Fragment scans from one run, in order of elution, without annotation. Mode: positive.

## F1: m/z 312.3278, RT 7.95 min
# peak_mz  Relative
102.0943  47
111.0758  62
123.1011  40
149.0608  112
168.0390  60
200.1458  49
252.8825  76
270.2786  225
310.3178  58
312.3302  999

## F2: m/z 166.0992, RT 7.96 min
# peak_mz  Relative
81.0420  37
82.0259  17
83.0584  18
84.0454  26
84.9599  19
108.0633  23
124.0538  41
124.0891  643
125.0703  70
125.0888  48
148.0867  17
149.0743  63
151.0090  22
166.0995  999

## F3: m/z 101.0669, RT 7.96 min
# peak_mz  Relative
83.0630  117
98.0083  105
101.0705  999

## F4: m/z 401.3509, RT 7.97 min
# peak_mz  Relative
107.0830  170
159.1167  312
163.1116  177
169.0454  241
187.9865  163
191.1548  170
195.1081  163
203.1905  163
245.0771  191
280.9657  177
292.0500  269
299.1710  198
399.2639  390
399.3186  999

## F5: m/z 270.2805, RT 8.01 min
# peak_mz  Relative
80.9461  722
84.0838  353
85.0252  415
123.0762  353
124.0874  446
148.0858  999
149.0741  538
173.0961  584
203.0666  630
230.1432  692
251.2137  707
254.1304  384
260.2532  523
264.9818  476

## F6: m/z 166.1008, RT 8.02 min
# peak_mz  Relative
81.0421  65
83.0616  51
84.0453  35
84.9403  35
107.0595  32
124.0525  25
124.0883  813
125.0879  135
138.0856  23
139.1174  39
148.0888  25
166.1005  999

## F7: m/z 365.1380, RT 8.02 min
# peak_mz  Relative
82.9448  75
152.1500  64
158.9610  64
168.0519  91
181.0844  64
191.0221  70
197.0679  64
214.1387  89
241.2774  105
275.6970  81
297.1295  67
325.3371  72
363.2226  105
365.1396  999

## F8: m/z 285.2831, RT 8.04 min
# peak_mz  Relative
83.0506  117
83.0874  80
85.1011  112
89.0595  69
95.0844  72
103.0771  85
111.0780  69
140.0691  107
178.1547  80
199.0912  75
229.2194  75
230.1601  67
271.1420  72
285.2800  999

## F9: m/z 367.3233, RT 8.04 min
# peak_mz  Relative
123.0405  29
176.1597  52
183.0571  37
229.0455  44
233.0589  28
233.0861  58
243.2113  42
265.1351  29
269.0768  28
310.1470  35
337.0904  29
351.9888  45
365.1383  290
367.3244  999

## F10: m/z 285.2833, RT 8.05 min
# peak_mz  Relative
80.9459  152
83.0854  165
85.1009  132
89.0615  94
101.0585  74
103.0752  119
117.0849  86
123.0426  68
135.0988  107
179.1071  81
189.1696  76
216.9252  86
219.2023  74
285.2833  999

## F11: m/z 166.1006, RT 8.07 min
# peak_mz  Relative
83.0601  35
84.0452  45
123.0920  28
124.0878  756
125.0651  91
125.0951  29
126.0652  72
126.0897  40
136.0891  41
136.9785  35
147.0897  32
148.0853  41
149.0959  35
166.1001  999

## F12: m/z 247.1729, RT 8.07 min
# peak_mz  Relative
88.0773  53
105.0170  81
107.0598  65
124.0888  999
125.0895  201
135.0550  48
148.0814  85
165.1159  102
166.1187  39
182.8915  55
205.1484  65
206.1449  48
247.1707  141

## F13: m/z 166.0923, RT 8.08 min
# peak_mz  Relative
79.0265  43
83.0604  41
84.0453  27
107.0603  35
109.0626  55
121.0777  36
122.0844  29
124.0885  999
125.0708  22
125.0911  54
149.0771  24

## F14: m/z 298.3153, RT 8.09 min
# peak_mz  Relative
125.0893  37
174.0719  51
184.8895  159
196.0735  35
209.1901  70
228.1459  45
252.8777  35
253.0879  35
296.2316  41
298.3162  999

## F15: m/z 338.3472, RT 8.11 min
# peak_mz  Relative
132.9901  124
163.9890  124
172.0909  97
205.1594  124
219.1642  92
222.1225  97
223.1007  124
256.2623  259
264.1753  103
268.8535  92
296.7499  130
298.3186  999
336.2014  157
338.3445  416

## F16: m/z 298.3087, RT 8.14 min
# peak_mz  Relative
138.0481  173
161.1141  345
170.9718  173
184.8925  999
188.0722  154
196.0922  163
200.1532  191
229.0846  300
252.8768  300
256.2609  209
281.2424  182
282.1639  154
282.2818  363
283.2332  163

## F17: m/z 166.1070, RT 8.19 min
# peak_mz  Relative
108.0432  35
120.9655  25
124.0884  999
125.0763  69
126.1058  20
148.0905  96
151.0152  29

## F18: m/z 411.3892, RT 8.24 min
# peak_mz  Relative
83.0868  48
109.0641  54
109.1018  999
110.1050  58
127.1134  376
151.0386  46
203.0969  54
267.2654  88
343.9638  64
352.1763  44
393.3932  92
409.2692  102
409.4992  48
411.3881  138

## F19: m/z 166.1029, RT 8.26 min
# peak_mz  Relative
81.0416  37
83.0634  23
84.0432  23
107.0606  88
120.0851  33
121.0769  26
123.0977  44
124.0883  999
125.0885  135
148.0885  64
149.0663  51
166.1003  986

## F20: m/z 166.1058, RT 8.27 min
# peak_mz  Relative
81.0433  80
84.0444  34
99.0568  39
107.0623  113
108.0037  34
116.9673  31
123.0897  31
124.0882  999
125.0704  133
138.0933  38
147.0935  39
148.0879  62
149.0930  31
151.0126  41

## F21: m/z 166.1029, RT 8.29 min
# peak_mz  Relative
84.0421  93
85.0405  47
97.0365  65
107.0584  70
122.0896  56
124.0880  999
125.0708  66
125.0868  93
137.1146  28
148.0877  38
150.9995  45

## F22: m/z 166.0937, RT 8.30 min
# peak_mz  Relative
80.9532  32
107.0609  26
124.0884  999
125.0737  116
135.1704  33
144.0212  38
148.0913  166
151.0084  54

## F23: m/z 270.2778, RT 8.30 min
# peak_mz  Relative
136.0726  97
137.0601  52
139.0445  52
150.9365  88
181.0851  83
184.8658  55
184.9019  52
188.0989  50
230.1436  47
231.1367  55
239.1556  52
253.1924  50
254.1502  71
270.2811  999

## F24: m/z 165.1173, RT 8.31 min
# peak_mz  Relative
83.0612  47
85.0424  78
107.0619  320
108.0133  75
109.0754  106
124.0888  832
125.0683  100
125.0852  161
139.9917  92
147.1017  61
148.0868  134
149.0730  75
165.1142  999

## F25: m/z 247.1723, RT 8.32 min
# peak_mz  Relative
124.0881  999
125.0868  111
127.0874  59
148.0921  142
150.1059  33
165.1127  53
166.1259  41
188.1202  45
189.1185  31
194.0367  49
205.1032  59
226.2548  49
247.1691  125

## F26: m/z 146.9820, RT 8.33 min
# peak_mz  Relative
87.0162  72
103.0525  69
104.0102  49
121.9729  61
122.9724  54
123.9663  999
133.9575  44

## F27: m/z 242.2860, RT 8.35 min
# peak_mz  Relative
135.0561  74
151.1449  74
184.8805  99
195.9732  77
215.0241  89
242.2881  999

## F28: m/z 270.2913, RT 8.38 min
# peak_mz  Relative
85.1028  413
119.0874  431
123.1189  465
125.0762  431
148.0875  999
150.0969  362
158.0962  345
163.0116  396
230.1426  396
231.1230  465
254.2545  362

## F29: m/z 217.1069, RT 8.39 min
# peak_mz  Relative
80.9492  138
90.9773  110
149.0787  51
149.1072  48
201.1349  48
217.1089  999

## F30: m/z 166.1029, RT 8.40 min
# peak_mz  Relative
84.0459  46
108.0630  24
121.0809  26
124.0493  25
124.0674  22
124.0886  999
125.0700  72
125.0903  100
148.0901  70
166.1003  951

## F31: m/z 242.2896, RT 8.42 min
# peak_mz  Relative
80.9465  111
141.0851  93
146.0718  80
179.1133  156
184.8864  114
195.9701  76
242.2905  999

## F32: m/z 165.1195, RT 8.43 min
# peak_mz  Relative
83.0617  41
84.0472  43
86.0567  73
107.0539  41
121.0775  66
122.0774  73
123.0919  125
124.0891  999
125.0639  64
125.0863  43
141.0674  66
161.9841  68
165.1172  664

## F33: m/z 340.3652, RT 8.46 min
# peak_mz  Relative
80.9500  57
116.1041  41
147.0851  48
199.0947  43
239.1920  53
245.8466  36
281.2013  57
283.0316  40
284.8138  52
299.2241  36
321.3144  38
323.2695  45
338.1104  81
340.3663  999

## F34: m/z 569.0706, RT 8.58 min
# peak_mz  Relative
77.0587  550
90.9766  612
133.0872  550
157.1007  571
186.1260  999
208.8971  591
243.0102  652
284.8072  754
288.1292  591
318.8845  816
352.8131  734
430.9197  632
536.5338  591
565.6328  836

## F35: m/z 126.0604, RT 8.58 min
# peak_mz  Relative
85.0358  999

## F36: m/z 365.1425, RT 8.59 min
# peak_mz  Relative
137.0548  74
151.0226  107
151.0981  52
158.9648  319
159.9667  70
184.8890  196
223.0577  52
223.0954  74
226.9493  70
230.9893  77
252.8676  86
260.0155  70
337.9024  86
365.1372  999

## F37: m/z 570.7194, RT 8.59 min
# peak_mz  Relative
81.0301  112
81.0714  86
87.9783  86
117.0905  125
175.1255  79
186.1174  99
273.1876  158
284.8117  64
302.2119  60
302.8048  62
380.2329  64
424.7319  93
458.3470  88
570.7164  999

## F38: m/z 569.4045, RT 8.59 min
# peak_mz  Relative
77.0612  432
117.0913  891
157.1002  513
184.8892  459
186.1259  810
215.1560  783
282.2812  999
284.1711  459
291.2095  729
305.8824  526
311.3151  419
346.7903  554
491.6581  432
566.5888  446

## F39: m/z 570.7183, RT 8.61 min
# peak_mz  Relative
81.0298  99
117.0937  80
175.1354  82
186.1227  81
200.9499  43
215.1441  43
244.1692  52
248.1815  38
258.8991  48
284.8152  55
563.8254  40
568.5555  54
568.9950  41
570.7177  999

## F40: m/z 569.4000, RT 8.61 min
# peak_mz  Relative
100.1082  460
151.1544  507
175.1417  634
186.1214  476
221.1146  491
233.1761  999
244.1739  555
341.1445  476
351.2231  555
380.2427  714
389.2458  698
410.7629  507
424.7315  476
480.7117  476

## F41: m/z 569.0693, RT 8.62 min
# peak_mz  Relative
81.0290  585
117.0899  999
165.0450  242
175.1315  338
185.8876  217
186.1218  701
215.1472  368
244.1755  217
257.1875  247
281.3181  177
282.2795  419
331.2336  318
407.3048  202
458.4420  182

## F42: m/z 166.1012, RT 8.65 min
# peak_mz  Relative
81.0406  39
84.0422  39
107.0635  19
124.0864  716
125.0750  48
137.0746  21
148.0885  36
149.0842  21
152.0089  14
166.0975  999

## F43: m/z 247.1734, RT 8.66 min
# peak_mz  Relative
78.0344  25
80.9502  25
83.0623  34
124.0869  999
125.0901  145
136.0515  27
149.0734  23
165.1115  41
188.9076  35
189.1235  38
190.0738  31
192.0601  52
201.8647  30
231.1059  31

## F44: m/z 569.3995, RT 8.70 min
# peak_mz  Relative
81.0281  599
135.0007  347
152.9637  368
157.1049  368
184.8891  452
195.9658  536
200.1257  484
248.1604  400
267.1796  641
284.2946  579
310.3126  999
313.1982  599
347.2149  505
497.0495  442

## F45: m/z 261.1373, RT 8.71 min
# peak_mz  Relative
80.9453  534
90.9754  534
94.0673  488
125.0261  743
126.0257  999
151.1234  790
158.9685  558
165.1102  465
175.1035  511
183.1065  558
244.0685  558

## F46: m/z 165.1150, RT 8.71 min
# peak_mz  Relative
84.0341  34
106.0636  31
107.0558  63
124.0871  999
125.0736  150
148.0883  87
148.1132  30
165.1134  300

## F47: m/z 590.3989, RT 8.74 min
# peak_mz  Relative
81.0294  85
87.0420  105
135.0965  75
184.8930  226
186.1254  119
226.9538  93
252.8768  123
302.2068  75
380.2691  77
583.4079  79
587.5448  999
588.3763  192
588.5548  462
590.4030  597

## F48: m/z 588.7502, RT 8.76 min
# peak_mz  Relative
117.0894  999
147.0119  312
157.1031  354
175.0096  343
199.0271  333
210.8173  302
273.1857  343
282.2797  312
352.7990  427
388.8515  375
409.3844  416
572.2427  312
584.3470  343
585.4926  312

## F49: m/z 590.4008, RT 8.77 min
# peak_mz  Relative
81.0336  48
87.0439  92
117.0891  134
175.1349  86
186.1252  145
215.1454  89
226.9556  77
273.1901  114
313.2017  54
380.2466  52
587.4049  68
587.5499  678
588.5532  381
590.3990  999

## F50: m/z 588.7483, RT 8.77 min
# peak_mz  Relative
80.9472  416
81.0297  874
117.0926  520
157.1105  666
186.1210  999
226.9514  489
233.1696  437
244.1703  541
274.1869  385
284.8102  458
357.8654  676
362.9398  447
391.8882  468
494.8978  500

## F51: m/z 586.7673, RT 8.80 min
# peak_mz  Relative
81.0299  999
117.0901  677
184.8878  252
186.1242  967
244.1646  553
247.8345  510
253.9279  252
291.2147  322
302.1835  295
380.2451  252
389.2406  338
447.2928  467
583.3591  430
583.8938  328

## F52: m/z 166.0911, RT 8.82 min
# peak_mz  Relative
83.0587  42
84.0432  104
85.0393  24
107.0538  22
121.0169  40
121.1284  30
124.0869  999
125.0730  128
125.0884  120
132.0675  20
137.0986  25
138.0612  28
148.0886  89
148.1104  28

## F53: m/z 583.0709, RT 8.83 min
# peak_mz  Relative
81.0320  999
87.0424  686
115.0760  423
117.0906  923
157.1298  440
184.8873  288
228.8048  279
233.1704  313
282.8162  466
331.9453  618
351.1826  305
477.1417  296
487.3157  313
545.4028  296

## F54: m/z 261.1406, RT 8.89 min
# peak_mz  Relative
90.9791  999
123.0527  383
126.0106  483
126.0317  849
163.0808  600
176.0711  400
177.0812  300
189.0974  300
209.1580  316
218.0925  333
219.1474  450
220.1643  500
223.1027  483
243.1403  466

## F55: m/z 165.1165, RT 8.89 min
# peak_mz  Relative
81.0423  51
83.0569  53
84.0444  34
107.0580  57
108.0603  58
122.0957  89
124.0863  999
125.0696  149
125.0963  68
138.0916  51
146.9787  55
148.0883  160

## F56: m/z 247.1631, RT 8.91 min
# peak_mz  Relative
104.0111  35
124.0865  999
125.0905  29
148.0840  33
149.0890  71
165.1115  28
166.0989  31
173.0712  42
191.1125  37
202.1031  30
204.1225  33
206.1401  109
208.1015  29
247.1667  118

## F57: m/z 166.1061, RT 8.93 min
# peak_mz  Relative
80.9389  25
83.0598  58
84.0436  44
107.0633  32
123.0952  47
124.0537  25
124.0876  999
125.0675  24
125.0871  53
126.0646  25
126.0858  24
147.0919  27
148.0854  111
149.1033  28

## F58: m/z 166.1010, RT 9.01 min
# peak_mz  Relative
83.0573  22
84.0428  24
85.0382  20
107.0454  18
107.0642  49
110.0595  26
123.1162  21
124.0858  885
125.0875  58
137.1048  18
148.0839  60
149.0897  20
151.0107  26
166.0971  999

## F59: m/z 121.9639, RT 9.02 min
# peak_mz  Relative
121.9659  999
122.0719  531
122.0954  994

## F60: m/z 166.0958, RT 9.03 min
# peak_mz  Relative
78.9618  24
82.0666  19
83.0602  19
84.0436  52
124.0027  24
124.0871  906
125.0835  116
126.0775  30
126.0960  24
148.0890  50
149.0964  20
166.0975  999

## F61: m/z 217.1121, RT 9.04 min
# peak_mz  Relative
80.9474  999
90.9611  204
90.9731  239
134.0716  183
136.0982  169
144.0771  155
161.0247  239
173.1065  162
174.1019  253

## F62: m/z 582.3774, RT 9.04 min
# peak_mz  Relative
80.9493  442
90.9594  299
90.9762  217
99.0815  190
101.0740  245
178.1202  190
184.8884  313
195.9763  224
200.1246  224
237.0731  258
559.3665  299
579.8873  353
580.5415  211
582.3707  999

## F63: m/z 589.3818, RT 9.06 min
# peak_mz  Relative
90.9749  25
184.8878  28
200.1181  30
216.9231  31
226.9534  26
302.8228  26
310.3200  20
587.4424  40
587.5505  999
589.3899  42

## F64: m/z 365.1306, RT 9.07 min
# peak_mz  Relative
90.9760  999
92.9832  319
140.9761  229
158.9657  704
160.0853  262
162.9951  205
170.0284  221
175.0863  221
184.8900  729
205.0471  205
226.9532  802
276.1293  254
295.1130  237
349.2951  286

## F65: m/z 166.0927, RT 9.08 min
# peak_mz  Relative
83.0604  59
84.0433  29
107.0593  36
124.0867  999
125.0797  160
148.0865  90
149.0938  22

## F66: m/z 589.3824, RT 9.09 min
# peak_mz  Relative
81.0320  32
87.0425  42
184.8883  46
200.1279  46
233.1790  45
235.9656  58
284.8184  31
341.0451  32
353.0811  47
361.9907  33
494.8978  72
587.4857  33
587.5493  999
589.3886  140

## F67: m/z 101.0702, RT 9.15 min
# peak_mz  Relative
83.0863  21
101.0703  999

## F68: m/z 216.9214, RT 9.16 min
# peak_mz  Relative
80.9282  161
80.9476  999
90.9778  400
129.1000  246
132.9665  131
134.0731  308
158.0730  215
176.0898  361

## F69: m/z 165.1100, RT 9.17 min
# peak_mz  Relative
83.0580  39
84.0444  100
84.0665  33
107.0617  118
123.0748  36
124.0537  39
124.0866  999
125.0800  75
138.1022  47
146.0807  26
148.0859  229
165.1116  355

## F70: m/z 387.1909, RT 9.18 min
# peak_mz  Relative
173.0639  190
184.8875  476
191.0197  309
201.0518  246
205.0529  246
214.0974  222
222.9646  285
252.8752  523
320.8677  349
327.2322  285
331.1875  214
348.8330  277
385.1920  404
385.2716  999

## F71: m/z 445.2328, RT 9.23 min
# peak_mz  Relative
80.9461  93
101.0692  104
107.9668  73
137.1319  73
217.0166  73
220.9315  99
242.9241  83
255.1696  86
276.0436  91
315.0955  93
399.2325  226
399.2694  75
443.3372  999
445.2341  464

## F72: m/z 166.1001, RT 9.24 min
# peak_mz  Relative
84.0365  25
94.0642  21
107.0600  66
107.0841  25
122.0855  24
123.0804  22
124.0856  995
125.0738  60
148.0899  33
166.0978  999

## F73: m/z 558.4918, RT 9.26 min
# peak_mz  Relative
87.9811  336
90.9773  310
99.0804  442
125.0941  265
158.9587  274
163.0003  274
226.9490  292
352.7970  407
420.7822  336
424.1401  265
515.3212  654
555.2103  274
556.4467  310
558.4884  999

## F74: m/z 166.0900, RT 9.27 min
# peak_mz  Relative
85.0394  21
97.0787  28
124.0863  999
125.0710  97
125.0876  67
136.0974  22
148.0634  21
148.0872  66
149.0662  41
150.0647  27

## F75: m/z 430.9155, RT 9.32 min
# peak_mz  Relative
90.9764  309
135.0011  150
158.9622  290
165.0473  86
165.0893  86
184.8927  82
200.8496  86
226.9522  999
227.9530  89
231.0959  98
295.1359  128
428.3006  134
429.2872  639
429.3737  128

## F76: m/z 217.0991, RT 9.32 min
# peak_mz  Relative
80.9455  999
82.9373  177
87.9744  196
90.9750  952
147.0940  196
148.0064  364
151.1155  205
174.0973  159
176.0846  252
201.1119  271

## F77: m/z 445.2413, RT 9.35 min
# peak_mz  Relative
128.9799  58
140.0722  56
148.9405  65
184.8867  75
195.9697  107
208.8918  53
226.9527  126
243.9508  92
379.2212  53
399.2306  131
443.2196  63
443.2592  70
443.3368  390
445.2458  999

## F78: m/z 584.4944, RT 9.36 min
# peak_mz  Relative
99.0779  130
184.8899  141
195.9685  160
235.1320  114
317.8907  179
399.9339  217
494.9117  210
581.4756  122
581.8921  122
582.3215  198
582.3669  999
582.8427  179
582.8790  294
584.4939  397

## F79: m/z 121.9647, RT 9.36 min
# peak_mz  Relative
82.0296  116
83.0578  84
107.0727  64
121.9676  999

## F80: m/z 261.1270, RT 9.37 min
# peak_mz  Relative
90.9735  999
121.0664  377
126.0273  475
169.0764  360
172.1416  377
209.0881  311
230.1381  344
245.1402  295

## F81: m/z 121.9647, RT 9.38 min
# peak_mz  Relative
83.0619  94
107.0714  107
121.9657  999

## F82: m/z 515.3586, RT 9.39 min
# peak_mz  Relative
90.9775  51
170.0333  67
175.0866  59
233.0288  63
254.0598  55
270.0853  65
302.3143  53
379.1024  53
384.1933  61
447.0332  69
512.4946  101
513.3406  73
513.5119  67
515.3566  999

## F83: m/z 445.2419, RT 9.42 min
# peak_mz  Relative
140.0773  95
140.1018  79
158.9523  89
226.9231  100
226.9565  187
245.0404  87
341.2007  79
347.1786  87
360.2108  108
382.2990  95
443.0351  76
443.2510  168
443.3338  734
445.2411  999

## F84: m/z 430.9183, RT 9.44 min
# peak_mz  Relative
90.9772  139
158.9580  154
182.8958  111
189.9489  85
226.9509  999
315.9613  97
361.0420  73
415.2409  85
428.2099  104
428.2558  83
428.3088  234
429.2042  113
429.2798  248
429.3208  432

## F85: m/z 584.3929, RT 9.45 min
# peak_mz  Relative
184.0328  275
191.0195  267
195.9690  823
263.9573  534
264.1851  267
303.9520  282
331.9454  389
417.2295  320
447.1040  275
477.4704  305
581.2900  496
582.2829  320
582.3710  999
582.8749  557

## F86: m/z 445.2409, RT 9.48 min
# peak_mz  Relative
95.0844  63
137.0597  85
147.0184  71
195.9719  166
208.8965  83
283.1260  68
283.1662  76
314.0379  66
379.2792  102
443.1868  93
443.2338  192
443.2810  156
443.3352  604
445.2402  999

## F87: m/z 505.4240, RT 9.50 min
# peak_mz  Relative
169.0251  69
226.9485  90
249.1335  72
271.1185  90
309.1362  90
375.2189  117
432.2826  84
447.3819  81
457.2762  398
458.2752  138
503.2337  242
503.2801  999
503.3775  161
505.4171  706

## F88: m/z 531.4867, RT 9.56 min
# peak_mz  Relative
89.0573  62
90.9750  164
101.0682  76
158.9686  82
191.9117  68
226.9518  520
294.9653  47
327.1479  68
362.9276  161
368.9550  49
485.9903  54
529.3657  125
529.4596  70
531.4857  999

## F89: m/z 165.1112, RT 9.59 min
# peak_mz  Relative
106.0576  30
107.0603  91
107.9931  51
121.0090  34
121.0754  42
122.0595  44
124.0625  45
124.0872  999
125.0712  162
125.0889  120
147.0926  37
148.0888  177
149.0895  27
165.1105  423

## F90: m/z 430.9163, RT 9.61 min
# peak_mz  Relative
87.9757  149
90.9745  635
158.9625  323
210.0978  156
216.9055  128
226.8506  219
226.9496  999
227.1417  114
287.1140  128
327.7777  114
361.9772  118
428.3009  468
429.2769  465
429.3136  423

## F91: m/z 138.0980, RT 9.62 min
# peak_mz  Relative
97.0746  583
111.0512  916
117.0655  832
121.0755  999

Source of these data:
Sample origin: Homo sapiens
Acquired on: impact
This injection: extract: ethanol-water (9:1); material: feces; method: C18 reverse phase, ESI positive, Maxis Impact HD; clinical group: healthy; time: day 12
Study: Malawi Legume Study
Accession: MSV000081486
